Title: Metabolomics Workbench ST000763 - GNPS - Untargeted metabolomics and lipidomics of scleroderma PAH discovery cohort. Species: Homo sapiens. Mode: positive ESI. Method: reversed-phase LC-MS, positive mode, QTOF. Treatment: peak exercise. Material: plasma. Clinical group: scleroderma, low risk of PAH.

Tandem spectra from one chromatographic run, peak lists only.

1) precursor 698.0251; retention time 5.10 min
514.4604	689
515.4645	220
638.4518	999
639.4533	405
698.0206	150

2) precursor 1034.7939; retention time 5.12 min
638.4517	201
697.5253	999
698.5473	45
1034.7947	596

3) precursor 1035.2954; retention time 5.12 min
638.4432	80
638.4681	143
697.5236	999
698.5281	544
973.4288	52
1035.3016	733

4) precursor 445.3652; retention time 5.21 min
137.0665	103
139.0782	414
165.0952	395
177.0896	233
204.1117	188
289.2924	448
295.3079	905
305.2133	383
385.3400	344
417.3741	346
427.3492	363
428.3626	999

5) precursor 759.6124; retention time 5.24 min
184.0737	266
701.5604	999
759.6079	196

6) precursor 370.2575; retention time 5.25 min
86.0997	25
100.1178	40
118.9208	27
136.9302	39
162.9464	295
222.0212	49
252.1442	49
262.2549	132
271.1429	26
294.2155	27
353.1942	15
353.3454	15
361.2556	241
370.2577	999

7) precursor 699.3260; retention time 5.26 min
476.3046	862
516.4905	299
595.1566	321
601.5193	969
639.1320	999
639.1552	666
664.4642	679
682.3519	688
682.3851	688
697.5423	348

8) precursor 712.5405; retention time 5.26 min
184.0730	284
500.4794	47
540.4743	151
664.4700	254
701.5511	833
702.5634	47
712.5348	999

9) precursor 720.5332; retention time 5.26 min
621.3476	999
720.5312	197

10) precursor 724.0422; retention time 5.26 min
540.4732	807
541.4796	304
664.4696	999
665.4726	500
724.0429	193

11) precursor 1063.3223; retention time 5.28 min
184.0741	153
540.4782	41
664.4684	202
665.4578	69
700.5540	71
701.5583	999
702.5673	494
723.5453	615
724.5374	406
725.5688	48
1001.4364	42
1063.3247	869

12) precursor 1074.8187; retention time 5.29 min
540.4726	48
541.4673	44
664.4453	26
664.4722	95
665.4744	86
666.4667	44
723.5416	573
724.5477	527
725.5266	97
725.5569	145
1074.8214	999

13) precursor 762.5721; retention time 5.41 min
184.0730	162
704.5205	999
762.5754	482

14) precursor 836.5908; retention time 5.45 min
184.0729	114
778.5358	999
836.5897	251

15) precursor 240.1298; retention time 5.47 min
85.0418	443
127.0882	999
149.0232	65
157.0937	84
180.9816	161
181.0970	45
181.1365	54
195.1198	140
198.0966	75
198.1232	271

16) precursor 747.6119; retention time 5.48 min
184.0728	399
689.5590	999
747.6027	598

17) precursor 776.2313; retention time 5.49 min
184.0732	150
281.0515	148
341.0197	122
355.0707	401
371.1010	344
429.0920	124
445.1226	195
503.1104	138
593.4518	817
617.1873	117
717.4507	965
741.1946	147
754.5256	82
776.2317	999

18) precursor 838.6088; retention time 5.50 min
184.0730	124
780.5519	999
838.6074	235

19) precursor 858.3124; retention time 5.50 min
59.0625	67
100.1108	146
184.0682	40
184.0735	32
593.4607	43
624.4897	59
717.4390	281
776.5215	601
800.5703	109
855.7665	35
858.3168	999

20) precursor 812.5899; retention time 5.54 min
184.0735	123
754.5392	999
812.5889	347

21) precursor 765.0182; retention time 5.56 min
146.9845	65
184.0691	231
594.4576	232
677.5671	124
693.4458	156
694.4645	188
718.4708	95
730.5535	64
731.5400	161
732.5283	129
752.5192	759
753.5242	999
753.5714	65
765.0288	162

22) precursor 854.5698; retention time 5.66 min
184.0732	138
577.5190	169
837.5482	21
854.5667	999

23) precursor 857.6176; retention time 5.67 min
184.0736	492
185.0764	114
186.0785	75
502.3316	47
578.5225	122
579.5344	272
580.5287	228
603.2719	76
756.5541	943
757.5598	474
758.5583	999
778.5284	83
813.5113	246
840.5507	88

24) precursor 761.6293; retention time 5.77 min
184.0730	260
703.5739	999

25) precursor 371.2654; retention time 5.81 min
86.0977	33
118.9198	46
129.0558	19
162.9464	313
184.0718	31
222.0190	70
236.2354	34
264.2694	112
266.1736	22
294.2068	18
362.2604	422
371.2653	999

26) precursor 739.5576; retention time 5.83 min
184.0736	254
185.0735	44
311.2574	50
312.2596	45
597.4908	104
598.4896	999
704.5673	50

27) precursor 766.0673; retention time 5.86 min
184.0729	999
577.5250	602
583.4676	168
645.4821	182
703.5729	728
706.5498	203
707.4575	220
707.5524	683
725.5529	836
726.5714	250
745.5682	160
757.5541	483
758.5430	187
766.0603	597

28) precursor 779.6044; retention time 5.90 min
146.9818	78
184.0731	298
574.4879	129
595.4692	123
596.4715	864
719.4635	89
720.4659	999

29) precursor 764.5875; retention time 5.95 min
184.0738	104
337.2750	94
623.5034	999
706.5386	203

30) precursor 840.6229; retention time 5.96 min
184.0730	131
782.5686	999
840.6168	240

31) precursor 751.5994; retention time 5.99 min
568.5052	600
692.4981	999

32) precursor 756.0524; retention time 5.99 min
184.0734	999
572.4750	99
696.4623	99
756.0453	237

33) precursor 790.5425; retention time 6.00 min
184.0734	167
732.5545	999

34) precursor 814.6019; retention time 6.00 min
184.0731	279
627.5416	92
628.5384	189
629.5424	599
673.5187	118
756.5546	999

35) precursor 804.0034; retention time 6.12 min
184.0733	746
185.0760	64
621.4871	441
745.4780	594
758.5679	44
782.5692	999
783.5749	939
784.5747	386

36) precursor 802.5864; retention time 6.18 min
184.0738	162
219.1757	64
220.1744	17
478.3264	42
479.3295	15
526.3226	30
526.3498	18
527.3254	11
600.5002	16
627.5508	33
674.4306	10
758.5120	15
782.5684	202
802.5906	999

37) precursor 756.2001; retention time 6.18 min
184.0736	999
185.0767	53

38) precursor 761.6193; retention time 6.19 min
184.0736	999
185.0766	497
186.0781	379
187.0806	53
759.1475	48

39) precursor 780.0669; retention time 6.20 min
184.0731	447
185.0752	64
575.5078	66
597.4847	196
721.4770	244
758.5699	563
759.5695	999
760.5795	476

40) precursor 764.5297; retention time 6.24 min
579.5345	999
623.5037	909
764.5306	788

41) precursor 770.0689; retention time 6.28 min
184.0734	98
579.5358	133
580.5381	999
581.5428	214
752.5554	56
758.5689	125
759.5748	103

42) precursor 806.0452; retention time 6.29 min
184.0738	999
622.4929	46
623.5022	128
747.4951	177
784.5834	703
785.5898	855
786.5906	417

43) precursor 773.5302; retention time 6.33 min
184.0732	335
185.0786	31
195.0027	120
579.5376	230
581.5505	29
582.5396	61
583.5490	38
584.5515	63
601.5242	46
746.5517	27
746.5879	74
747.5670	35
762.4911	17
773.5322	999

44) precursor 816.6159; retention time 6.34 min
184.0734	239
576.5056	59
675.5351	169
717.5244	62
758.5701	999

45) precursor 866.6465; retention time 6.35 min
184.0726	100
808.5859	999
866.6391	241

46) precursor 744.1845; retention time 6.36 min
184.0732	999
185.0801	94
602.5239	118
603.5257	51

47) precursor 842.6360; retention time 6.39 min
184.0735	127
784.5864	999
842.6303	259

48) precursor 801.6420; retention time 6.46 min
184.0730	264
219.1742	127
463.3376	20
623.5041	22
660.5507	33
735.4918	20
743.5768	92
772.5905	75
784.5249	41
784.5771	91
794.5704	63
796.5759	58
796.6069	19
801.6324	999

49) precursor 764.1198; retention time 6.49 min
184.0723	58
579.5341	999
623.5028	80
705.4891	94

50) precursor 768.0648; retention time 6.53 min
184.0739	999
185.0765	81
626.5220	164
734.5709	44

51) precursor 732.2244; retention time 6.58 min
184.0730	999
185.0756	113

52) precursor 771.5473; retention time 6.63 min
184.0730	600
185.0763	134
186.0777	71
577.5242	48
599.5049	99
723.4935	148
760.5869	999
761.5891	84

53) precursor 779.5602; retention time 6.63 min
184.0712	11
445.2667	9
478.3291	95
491.3111	9
504.3469	113
577.5203	49
596.5378	44
638.4358	12
638.5298	10
651.4429	40
720.5364	68
739.4595	13
760.5921	19
779.5643	999

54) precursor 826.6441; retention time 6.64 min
184.0721	417
185.0771	49
583.5369	50
725.5167	75
727.5369	97
766.4538	48
766.4903	67
766.5923	256
768.5870	999
808.6721	56

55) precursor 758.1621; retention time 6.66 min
184.0736	999

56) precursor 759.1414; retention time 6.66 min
184.0734	999
185.0768	125

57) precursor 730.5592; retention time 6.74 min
184.0746	152
264.2707	13
282.2917	9
306.2806	15
520.5307	9
549.5435	13
550.5342	33
550.5604	22
585.5196	11
587.5321	21
589.5209	226
712.6014	102
730.5645	999

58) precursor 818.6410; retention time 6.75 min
184.0739	999
677.5512	59
719.5318	50
760.5850	567
810.6018	916

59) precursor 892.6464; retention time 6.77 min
184.0721	75
506.3732	86
608.3208	70
651.5222	58
652.5347	214
773.4738	63
792.5531	96
793.5495	145
793.5757	139
809.6024	114
810.5723	97
832.5670	263
834.6028	999
892.6391	392

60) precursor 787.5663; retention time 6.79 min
125.0002	84
184.0730	999
185.0757	401
785.0920	110

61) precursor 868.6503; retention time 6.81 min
184.0728	105
810.6003	999
868.6578	185

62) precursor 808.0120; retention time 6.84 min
184.0734	446
185.0776	43
625.5147	101
749.5129	128
786.5995	703
787.6037	999
788.6086	384

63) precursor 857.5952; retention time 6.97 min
184.0741	94
629.5273	78
674.5945	122
754.4297	102
758.5689	162
770.5998	103
774.5766	75
774.6105	108
797.4741	221
798.5581	86
798.5805	103
798.6200	86
799.6210	105
857.5839	999

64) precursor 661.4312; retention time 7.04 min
381.1256	10
437.1928	31
493.2471	86
549.3115	154
605.3752	236
661.4372	999

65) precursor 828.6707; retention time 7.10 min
184.0727	337
185.0750	41
768.5993	46
769.4899	46
770.6065	999
810.6832	78

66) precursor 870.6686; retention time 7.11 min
184.0730	105
812.6160	999
870.6640	274

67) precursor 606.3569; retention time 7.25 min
215.1436	164
216.1469	145
223.0529	423
224.0561	225
271.2066	340
272.2100	454
279.1154	999
280.1187	882
297.1262	176
298.1291	155
335.1780	660
336.1817	959
494.1956	220
550.2567	360

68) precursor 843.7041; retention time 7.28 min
184.0730	230
681.6183	41
785.6521	999

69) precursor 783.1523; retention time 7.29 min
184.0729	999
185.0750	94
599.5574	49
723.4668	65
760.5826	99
762.6057	44
768.6003	44
777.5452	67

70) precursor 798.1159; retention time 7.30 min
184.0733	999
185.0763	113
624.5682	67
655.5727	46
656.5731	692
657.5649	92
748.5635	86
785.6600	216
788.6184	333
789.6219	122
790.6116	41
798.1087	304

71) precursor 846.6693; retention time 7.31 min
184.0737	118
788.6155	999

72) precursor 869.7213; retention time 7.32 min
184.0728	168
811.5995	164
811.6667	999

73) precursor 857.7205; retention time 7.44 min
184.0730	144
799.6614	999

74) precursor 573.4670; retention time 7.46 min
59.0631	236
299.2612	19
538.4942	112
573.4623	999

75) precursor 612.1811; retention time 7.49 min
221.0823	34
223.0817	22
268.9992	37
281.0517	44
283.0478	22
312.2619	21
314.2785	21
355.0685	123
356.0703	87
357.0679	222
402.9844	29
576.5086	47
577.4998	20
612.1835	999

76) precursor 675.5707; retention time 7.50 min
59.0624	49
59.0692	73
100.1232	29
184.0717	259
395.2949	43
675.5626	999

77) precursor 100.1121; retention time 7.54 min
53.0422	40
55.0581	999
83.0881	776
100.1148	664

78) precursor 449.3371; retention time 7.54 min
59.0625	69
162.9463	95
262.2522	73
410.3070	172
419.3121	999
419.8221	41
449.3362	155

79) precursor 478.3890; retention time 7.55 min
88.0771	322
88.1131	999
281.0461	65
478.3852	896

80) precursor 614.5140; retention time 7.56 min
100.1135	229
133.0837	11
281.0200	29
309.0444	24
339.2807	54
429.2384	12
549.3303	18
563.3491	37
575.4932	9
579.3613	14
579.3799	28
579.5226	9
614.5213	999

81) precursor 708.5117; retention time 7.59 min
439.2029	29
495.2662	132
551.3307	200
567.5643	26
607.3915	289
663.4532	649
667.2324	70
708.5123	999

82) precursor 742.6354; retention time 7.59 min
83.0871	13
100.1132	197
184.0747	74
337.2727	30
406.3061	20
579.5396	15
601.5123	44
601.5503	10
689.4944	18
699.5114	14
707.5158	19
724.6310	15
725.5390	11
742.6352	999

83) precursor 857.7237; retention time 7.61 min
184.0736	170
799.6645	999

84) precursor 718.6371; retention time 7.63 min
55.0612	11
100.1133	263
184.0732	88
320.2072	12
577.5220	12
658.4590	38
658.5017	13
700.5815	17
718.6307	999

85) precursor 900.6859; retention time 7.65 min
184.0725	158
813.6857	243
842.6484	20
900.6830	999

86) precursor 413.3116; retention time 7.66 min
100.1142	33
118.9168	18
136.9308	26
162.9454	145
184.0744	30
222.0256	93
264.2692	49
264.2865	18
350.3167	21
378.2959	43
395.2990	104
404.3053	329
413.3122	999

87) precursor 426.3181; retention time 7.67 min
86.0987	13
100.1151	31
118.9215	16
162.9462	137
184.0770	31
222.0193	47
264.2684	125
307.2054	15
404.3278	31
411.3094	12
417.3149	191
426.3180	999

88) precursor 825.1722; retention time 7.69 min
184.0733	524
612.6198	47
652.5976	113
653.5995	57
776.5952	248
777.5993	244
813.6849	999
814.6869	879
819.6490	96
820.1483	61
825.1661	467

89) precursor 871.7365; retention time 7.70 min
184.0737	150
813.6852	999
871.7361	153

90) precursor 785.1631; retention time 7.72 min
184.0726	999
185.0749	75
643.5888	56
750.5773	68
758.5531	53
759.5737	99
759.6298	49
760.5760	288
780.5397	92
782.5677	216

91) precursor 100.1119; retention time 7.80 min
53.0424	44
55.0580	999
83.0881	784
100.1149	688
